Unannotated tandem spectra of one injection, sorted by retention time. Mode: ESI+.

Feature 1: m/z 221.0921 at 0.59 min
m/z;I(rel)
83.051;43
84.080;68
86.095;131
86.983;34
95.061;32
103.053;32
107.048;99
110.071;80
112.087;55
120.081;805
123.090;38
129.112;44
130.066;559
131.069;84
132.045;583
133.048;60
140.053;44
143.069;35
149.086;44
156.076;99
157.077;288
157.101;33
158.058;564
158.084;44
158.144;38
159.063;35
166.084;48
175.086;999
176.090;218
188.068;34
192.122;38
197.128;43
201.106;34
203.077;66
204.063;76
221.093;820

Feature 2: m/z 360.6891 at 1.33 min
m/z;I(rel)
84.042;118
84.077;132
86.096;375
110.071;758
116.072;999
128.107;71
129.102;393
130.067;61
167.124;71
172.076;91
173.135;61
176.122;107
178.131;65
182.066;107
189.081;85
189.118;77
192.027;77
199.108;61
207.150;79
209.075;77
226.116;87
233.151;63
234.140;65
240.139;67
244.127;217
264.170;65
270.099;61
289.157;324
301.814;81
303.152;124
304.681;85
311.102;61
319.141;83
343.181;67
355.165;61
360.690;865

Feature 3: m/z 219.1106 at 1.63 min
m/z;I(rel)
86.095;154
107.041;192
124.032;216
129.969;77
136.091;163
144.077;178
145.082;159
178.061;154
198.121;110
202.090;91
202.107;110
217.064;120
219.114;999

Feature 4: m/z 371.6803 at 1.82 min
m/z;I(rel)
76.039;86
81.034;26
84.046;34
91.055;53
98.078;24
110.071;83
112.084;93
119.048;82
120.052;30
120.082;32
129.103;64
136.050;42
136.075;999
137.078;51
145.061;31
146.061;42
147.078;31
157.108;119
167.078;40
173.094;25
180.070;26
185.096;40
188.105;48
191.062;29
195.118;34
197.124;26
224.085;25
233.132;73
239.101;76
252.140;81
275.151;81
292.177;118
293.184;33
308.167;29
320.175;154
370.120;34

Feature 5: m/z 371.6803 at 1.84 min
m/z;I(rel)
84.080;75
86.098;65
91.053;72
110.069;55
112.088;94
119.047;127
129.100;31
130.067;43
134.062;32
136.076;999
137.076;81
139.086;54
140.082;66
144.084;41
147.095;29
157.108;57
158.095;36
160.072;32
183.151;34
188.110;62
195.146;39
199.185;30
209.116;71
233.133;62
239.101;109
240.105;38
251.148;49
252.141;123
254.110;33
261.125;62
275.153;158
278.170;31
292.173;93
320.171;177
328.158;31
363.141;39

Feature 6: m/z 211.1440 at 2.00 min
m/z;I(rel)
84.041;61
84.082;53
86.092;47
98.062;72
105.066;51
114.090;43
116.071;35
120.050;23
128.051;59
130.066;102
136.073;113
147.115;53
150.108;37
153.063;59
154.070;53
166.128;68
174.091;25
183.146;57
184.154;39
193.093;45
211.146;999

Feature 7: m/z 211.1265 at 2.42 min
m/z;I(rel)
86.089;131
98.052;69
114.081;34
127.076;16
138.116;59
139.119;5
153.054;13
154.060;128
155.067;9
155.141;45
166.109;5
167.141;6
183.135;98
184.139;10
194.102;8
195.074;7
209.109;8
211.126;999

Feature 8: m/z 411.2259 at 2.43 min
m/z;I(rel)
83.054;84
84.073;74
86.089;90
98.087;47
110.061;89
112.103;83
116.060;167
120.068;42
127.075;48
129.091;48
139.111;297
140.115;36
141.124;36
153.089;306
155.069;36
156.065;31
167.104;159
169.119;161
173.076;38
181.081;76
195.096;290
196.099;48
197.112;360
198.113;42
215.121;999
216.123;71
229.132;35
244.146;44
280.140;39
294.158;37
298.151;603
299.152;74
312.167;34
342.174;52
365.224;55
411.224;219

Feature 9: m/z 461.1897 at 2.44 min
m/z;I(rel)
86.086;11
101.058;20
104.040;16
110.058;75
157.079;106
178.113;27
183.129;17
205.077;149
206.080;14
223.130;45
229.128;999
230.131;107
233.067;44
251.121;83
252.125;11
360.154;12
433.243;14

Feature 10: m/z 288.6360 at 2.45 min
m/z;I(rel)
83.048;27
86.083;271
93.031;24
95.046;36
110.054;999
111.057;43
116.053;775
117.056;40
138.045;37
155.069;12
161.085;38
178.107;228
179.110;19
181.081;11
183.122;31
206.098;32
211.113;21
217.117;11
223.122;447
224.125;49
234.088;13
251.113;540
252.116;66

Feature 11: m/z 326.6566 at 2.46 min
m/z;I(rel)
84.031;70
86.083;393
87.087;18
101.056;20
115.069;33
116.054;15
130.030;148
147.054;212
148.056;16
169.108;240
170.109;17
183.122;24
185.137;435
186.141;28
191.119;51
197.099;151
198.098;27
211.112;35
213.128;175
214.132;15
226.083;12
227.069;151
228.072;10
244.093;999
245.096;71
246.099;13
282.178;12
310.167;125
311.167;20

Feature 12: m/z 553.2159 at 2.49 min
m/z;I(rel)
86.077;60
87.037;29
120.056;26
125.044;32
126.027;12
167.045;61
183.109;67
184.068;40
195.035;55
211.099;95
212.028;22
212.057;140
212.103;14
213.057;15
229.105;342
230.064;47
230.110;44
239.088;39
244.077;28
245.061;51
267.076;28
307.111;13
308.095;19
309.079;79
310.080;16
325.118;227
326.107;61
343.124;109
344.124;21
422.149;17
423.139;14
440.156;200
441.159;44
536.197;31
537.197;15
553.216;999

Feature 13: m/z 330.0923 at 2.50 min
m/z;I(rel)
84.022;140
86.074;105
102.030;139
116.041;86
120.051;360
128.075;173
129.070;58
130.017;133
139.087;41
141.066;147
143.082;227
148.023;271
169.054;110
169.089;37
171.070;205
174.088;36
185.117;49
194.076;93
195.069;54
197.078;69
198.079;32
199.059;37
213.066;38
217.079;678
218.084;58
227.047;174
229.096;50
230.099;36
245.055;999
246.052;84
246.072;45
268.099;354
269.103;42
273.096;31
288.112;43
316.085;44

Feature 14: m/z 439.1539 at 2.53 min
m/z;I(rel)
84.055;22
86.068;238
98.029;103
110.037;11
115.048;11
116.034;41
120.042;55
121.046;13
126.014;75
127.046;13
129.060;19
136.035;13
147.029;14
155.106;15
156.027;15
166.007;13
183.092;328
184.096;33
195.053;17
211.078;576
212.034;13
212.081;71
215.071;41
229.083;639
230.085;60
231.097;20
233.085;13
244.053;27
244.092;12
245.051;12
308.102;17
326.105;999
327.108;158
328.109;18
421.155;14
439.155;287

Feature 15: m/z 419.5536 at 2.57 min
m/z;I(rel)
86.060;51
116.023;27
120.030;93
127.034;75
133.006;76
138.070;27
155.017;271
156.020;19
183.074;125
184.077;13
195.033;11
211.058;13
212.015;10
212.999;138
214.003;12
217.044;249
218.047;36
224.050;13
230.019;999
231.020;85
240.071;41
245.027;127
246.029;24
252.031;110
268.056;17
269.053;14
284.021;11
302.026;22
337.084;374
338.087;61
342.042;11
365.068;310
366.071;62
399.039;154
400.043;26

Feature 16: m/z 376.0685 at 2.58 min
m/z;I(rel)
86.061;49
103.011;16
110.026;26
120.031;407
121.034;27
132.047;15
167.013;11
171.079;11
183.075;23
185.086;35
211.057;14
213.071;14
217.043;166
218.046;17
223.063;16
229.060;999
230.063;84
244.028;21
245.027;143
246.030;18
251.047;13
376.068;231

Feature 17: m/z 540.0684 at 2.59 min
m/z;I(rel)
84.006;27
86.058;217
98.016;38
101.026;25
125.998;62
126.034;24
141.040;93
155.048;161
167.044;39
169.058;27
183.032;93
183.068;134
195.027;57
200.051;731
201.053;76
211.050;92
215.043;999
216.046;129
228.033;207
229.036;33
230.011;32
294.051;44
308.061;95
309.061;23
312.052;39
316.047;82
317.048;23
325.041;35
365.058;22
391.061;30
409.062;61
418.055;46
426.078;24
519.062;18
537.063;65
538.068;22

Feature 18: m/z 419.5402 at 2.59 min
m/z;I(rel)
86.059;92
110.021;37
116.018;59
120.027;100
127.030;54
132.021;20
133.002;78
155.013;331
156.014;44
183.067;170
184.066;19
185.082;83
205.007;26
211.055;20
212.992;216
213.060;20
213.992;22
217.037;305
218.039;30
230.011;999
231.011;104
240.062;51
245.018;152
246.026;26
252.022;120
253.024;21
285.068;24
302.016;30
337.073;316
338.075;75
339.079;21
365.055;270
366.060;67
371.039;21
399.023;161
400.027;32

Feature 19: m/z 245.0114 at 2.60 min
m/z;I(rel)
91.011;8
93.023;9
98.013;146
99.015;8
103.004;30
111.971;10
120.023;634
121.026;44
125.011;24
125.982;6
126.019;23
130.985;15
137.005;18
148.001;10
152.993;69
154.000;518
154.999;24
172.029;73
173.033;6
199.029;10
200.013;10
217.029;82
218.030;20
245.011;999

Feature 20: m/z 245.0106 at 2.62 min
m/z;I(rel)
79.008;16
86.055;10
91.005;13
98.013;116
103.003;70
119.015;9
120.023;564
121.022;35
125.011;45
126.017;28
129.987;18
130.986;28
132.005;20
137.004;15
152.992;85
153.999;386
154.072;13
154.997;32
160.038;18
172.023;34
178.021;18
184.992;15
187.992;21
189.045;7
197.034;12
198.080;15
199.013;12
200.011;23
211.002;7
217.030;113
218.029;25
245.011;999

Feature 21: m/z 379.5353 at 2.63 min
m/z;I(rel)
84.006;281
102.008;532
118.032;999
119.035;48
120.026;411
141.037;106
143.053;707
144.055;47
169.019;140
169.056;125
171.035;437
172.037;48
183.029;218
194.036;103
197.039;86
199.017;345
217.035;955
218.038;105
226.999;783
228.001;60
229.014;376
229.049;39
245.017;911
246.018;116
247.015;104
268.043;591
269.046;71
273.037;43
316.024;87
317.024;47
326.023;212
327.022;46
342.025;101
344.026;771
345.028;106
374.004;124

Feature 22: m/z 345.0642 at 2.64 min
m/z;I(rel)
83.022;29
86.057;331
93.001;35
110.021;999
111.024;58
116.018;478
117.021;36
138.003;117
147.985;20
161.032;51
165.988;147
178.053;397
179.055;78
181.030;18
183.066;47
190.047;25
205.052;27
211.051;53
214.033;38
217.050;80
221.002;49
223.054;486
224.057;61
225.051;18
229.051;641
230.056;57
233.036;61
234.018;152
248.985;22
251.036;825
252.040;57
261.013;31
279.017;28
319.068;27
324.090;33
330.040;47

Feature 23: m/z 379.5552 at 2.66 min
m/z;I(rel)
84.010;311
86.061;206
102.014;478
103.016;75
116.024;128
118.038;999
120.032;480
141.043;141
143.060;653
147.017;141
169.028;180
169.064;109
171.044;531
183.039;183
185.090;201
194.046;160
197.051;74
199.029;361
217.046;814
218.046;109
227.011;704
229.027;243
229.060;132
244.029;259
245.029;746
246.036;116
247.028;138
268.059;418
269.062;114
273.045;75
316.037;88
326.040;265
342.046;110
344.044;714
345.045;205
374.022;118

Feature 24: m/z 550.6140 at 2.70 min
m/z;I(rel)
86.068;29
116.032;22
119.010;15
120.041;70
127.045;81
133.017;44
136.031;335
137.033;36
138.082;14
155.031;216
156.033;23
183.090;107
184.093;15
195.048;15
213.018;97
217.063;172
218.066;23
230.039;999
231.042;102
235.068;167
236.068;20
240.093;32
245.049;95
246.052;17
252.052;42
263.054;85
302.053;15
316.047;15
326.102;13
337.114;134
338.115;24
360.075;43
365.101;189
366.103;45
399.073;45
507.095;15

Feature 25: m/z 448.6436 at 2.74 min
m/z;I(rel)
84.021;238
86.073;242
87.075;18
98.034;57
101.043;170
116.039;999
117.042;49
120.048;291
126.019;99
129.031;27
167.072;53
171.102;531
172.105;84
195.059;122
199.090;212
200.093;35
214.082;30
217.074;225
218.078;31
226.057;109
227.040;183
228.042;38
233.101;35
242.084;24
244.065;31
245.061;112
246.064;19
292.085;44
314.102;39
342.089;255
343.090;56
358.113;47
359.106;22
427.154;99
428.156;30

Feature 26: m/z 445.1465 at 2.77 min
m/z;I(rel)
86.076;67
91.035;34
116.044;85
119.023;41
120.054;175
121.057;23
127.058;96
136.046;999
137.049;80
148.041;24
155.047;191
183.107;30
184.111;21
217.086;241
218.087;39
229.104;538
230.108;59
233.076;33
235.093;527
236.094;58
245.074;213
246.077;29
254.093;22
261.063;21
263.080;136
286.111;115
302.081;31
337.148;40
342.105;26
360.113;31
383.144;485
384.148;93
399.115;312
400.116;72
408.106;21
417.132;26

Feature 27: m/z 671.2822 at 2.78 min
m/z;I(rel)
98.040;20
120.057;104
121.060;12
126.030;29
167.086;24
171.114;35
195.075;24
199.106;24
217.092;174
218.093;17
229.110;14
245.080;85
263.088;47
279.116;98
296.140;23
342.114;21
360.123;71
361.120;12
376.150;74
377.153;18
459.170;10
473.184;999
474.187;272
475.190;32
668.199;10
671.284;62

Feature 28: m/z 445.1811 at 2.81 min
m/z;I(rel)
86.083;96
91.041;40
116.052;51
119.031;25
120.064;92
127.068;129
136.056;999
137.059;91
155.059;182
156.066;29
183.123;49
217.102;260
218.106;42
229.122;672
230.125;100
233.095;29
235.110;676
236.113;78
245.093;202
246.093;47
252.095;32
263.102;147
270.106;31
286.136;147
287.137;24
302.102;28
337.179;25
360.142;38
361.145;24
371.155;32
383.174;659
384.177;124
399.146;388
400.149;97
408.126;25
417.152;22

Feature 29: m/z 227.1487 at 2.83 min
m/z;I(rel)
82.054;33
83.076;28
86.086;503
87.089;31
98.086;53
114.077;22
131.048;33
143.100;22
154.141;380
168.046;18
181.065;31
182.134;240
183.071;25
183.143;29
199.126;29
199.157;295
200.185;34
210.067;22
227.150;999

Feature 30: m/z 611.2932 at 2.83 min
m/z;I(rel)
84.036;29
86.088;111
101.061;52
116.059;19
120.070;64
126.043;25
148.047;32
169.118;147
174.051;28
195.095;40
197.111;150
209.074;21
215.119;24
217.114;39
229.135;62
230.093;29
242.128;37
245.091;999
246.094;120
287.124;32
295.162;60
296.170;142
297.174;23
342.151;69
355.130;29
356.115;24
367.235;22
368.691;20
373.138;28
395.229;87
425.226;53
425.729;19
455.224;43
492.276;31
583.272;164
584.272;52

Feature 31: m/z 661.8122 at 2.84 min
m/z;I(rel)
84.036;69
86.088;197
101.062;68
116.061;49
120.068;129
136.064;47
155.067;41
169.118;45
171.096;59
183.133;50
195.097;80
197.111;95
199.090;128
211.124;64
215.117;45
217.112;85
229.135;207
230.093;85
242.130;51
244.106;151
245.091;999
246.095;106
286.151;42
296.169;49
298.150;95
308.132;48
326.180;71
342.150;56
345.684;75
383.195;90
397.206;83
455.222;54
475.743;48
496.265;137
583.272;168
584.278;73

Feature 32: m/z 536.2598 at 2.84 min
m/z;I(rel)
86.088;61
98.050;24
116.059;32
120.069;32
136.064;19
139.108;11
153.092;15
167.101;11
183.095;59
183.133;17
195.095;35
211.081;13
211.120;22
213.103;17
215.123;17
227.085;16
229.134;280
230.136;49
244.106;35
245.108;22
263.115;21
308.133;63
310.184;11
326.179;999
327.181;210
328.188;13
344.149;20
480.280;12
520.307;12

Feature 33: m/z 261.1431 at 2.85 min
m/z;I(rel)
86.090;180
87.095;13
91.046;28
98.052;14
103.047;43
105.063;38
113.026;14
114.035;22
114.082;44
119.064;11
120.073;999
121.076;55
129.061;14
131.043;13
132.072;42
136.068;11
145.081;11
170.094;41
188.130;118
189.134;31
216.125;106
217.129;12
233.149;260
234.153;29
261.144;761

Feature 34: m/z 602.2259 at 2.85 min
m/z;I(rel)
86.091;185
116.063;529
120.073;272
136.069;61
144.093;164
155.073;59
167.071;271
183.138;128
195.094;92
199.094;71
212.092;57
215.125;68
217.119;999
218.120;187
227.087;78
229.142;153
230.099;72
243.064;56
245.111;547
246.104;57
257.082;58
263.121;208
326.187;88
337.202;58
340.111;691
341.115;181
342.163;80
344.157;166
360.168;950
361.171;175
455.239;56
459.176;257
460.178;80
487.171;215
583.291;107
602.228;74

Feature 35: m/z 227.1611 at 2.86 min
m/z;I(rel)
84.082;71
86.039;80
86.092;419
97.974;65
106.057;62
114.082;133
152.093;74
154.145;191
182.091;86
182.142;234
191.098;96
199.167;111
210.007;46
227.160;999

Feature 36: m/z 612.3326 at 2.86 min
m/z;I(rel)
84.041;76
86.093;123
101.066;63
118.082;165
120.076;284
126.050;62
169.127;81
171.143;354
174.059;357
195.105;96
197.121;105
199.101;202
199.136;819
200.139;117
217.125;250
227.094;330
229.109;86
229.146;147
230.104;87
245.108;413
259.146;140
287.140;482
288.142;58
296.187;67
298.202;257
326.157;68
342.169;224
343.170;67
344.169;999
345.171;165
395.250;64
455.248;139
456.250;56
464.268;73
583.301;388
584.301;138

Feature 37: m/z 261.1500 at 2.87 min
m/z;I(rel)
85.035;52
86.093;192
87.097;23
91.049;79
92.054;19
103.048;31
103.076;23
105.063;19
107.045;19
113.029;116
114.044;26
114.089;84
118.060;17
120.076;999
128.056;24
129.064;21
132.076;41
146.086;26
150.082;19
155.076;29
158.056;19
167.073;21
170.092;43
188.135;194
189.142;38
199.128;19
202.103;19
205.088;18
205.142;22
206.086;23
208.076;18
216.132;77
217.136;56
220.096;48
233.156;287
261.149;709

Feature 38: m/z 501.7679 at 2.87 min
m/z;I(rel)
86.092;397
98.055;42
116.065;77
120.076;179
127.081;182
136.070;555
137.071;58
155.075;254
171.143;64
183.141;74
184.069;37
185.158;537
186.159;58
195.105;36
211.138;42
213.151;300
215.129;54
217.125;287
218.128;90
228.096;58
229.145;999
230.149;135
233.120;58
245.120;218
246.121;61
261.112;90
263.132;40
286.165;204
331.188;36
376.208;73
383.216;510
384.220;94
399.188;168
400.191;49
473.259;55
484.228;42

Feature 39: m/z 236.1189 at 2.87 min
m/z;I(rel)
79.051;17
103.050;28
107.044;15
119.901;26
120.076;999
121.080;166
122.052;21
131.046;32
135.088;17
136.071;17
149.049;25
152.062;27
163.099;23
166.079;551
167.053;56
167.082;48
190.115;24
191.112;29
209.154;14
211.139;15
217.077;28

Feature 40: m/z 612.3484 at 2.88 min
m/z;I(rel)
84.041;166
86.095;311
101.068;150
118.083;182
120.079;488
126.051;151
127.084;131
136.072;105
169.132;180
171.146;333
174.064;747
183.146;139
195.111;263
197.123;174
199.106;180
199.141;743
200.144;142
217.130;359
218.130;108
227.100;384
229.119;109
229.148;259
230.112;273
233.163;116
245.119;349
246.126;118
259.156;293
287.142;324
298.208;166
342.177;330
344.177;999
427.258;97
455.263;163
583.313;418
584.324;126
609.332;95

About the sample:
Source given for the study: Homo sapiens
Instrument: maXis
Study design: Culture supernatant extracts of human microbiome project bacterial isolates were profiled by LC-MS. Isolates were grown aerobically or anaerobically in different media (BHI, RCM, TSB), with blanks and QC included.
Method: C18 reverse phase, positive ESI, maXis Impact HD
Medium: tryptic soy broth
Material: culture supernatant
Extract: SPE, 100% methanol elution
Strain: Streptococcus salivarius SK126
Setting: aerobic
Project: HMP cultures full set
MassIVE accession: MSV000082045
